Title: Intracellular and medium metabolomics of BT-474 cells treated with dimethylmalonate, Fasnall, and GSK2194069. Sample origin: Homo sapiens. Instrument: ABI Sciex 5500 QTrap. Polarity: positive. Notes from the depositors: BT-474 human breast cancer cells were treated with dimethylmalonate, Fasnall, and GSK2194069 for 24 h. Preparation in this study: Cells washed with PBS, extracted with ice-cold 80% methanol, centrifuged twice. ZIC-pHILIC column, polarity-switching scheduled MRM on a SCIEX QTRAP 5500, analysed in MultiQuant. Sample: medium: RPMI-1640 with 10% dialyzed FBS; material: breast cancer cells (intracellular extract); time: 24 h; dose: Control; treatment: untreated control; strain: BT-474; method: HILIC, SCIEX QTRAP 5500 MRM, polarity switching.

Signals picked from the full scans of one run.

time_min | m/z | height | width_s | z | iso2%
4.42 | 86.096 | 3.8e6 | 26 | - | -
4.42 | 69.070 | 2.7e6 | 14 | - | -
4.46 | 456.800 | 2.2e2 | 18 | - | -
5.98 | 122.027 | 2.7e4 | 21 | - | -
6.31 | 90.055 | 5.4e6 | 17 | - | -
6.92 | 76.039 | 1.6e6 | 13 | - | -
9.96 | 60.080 | 6.5e5 | 28 | - | -
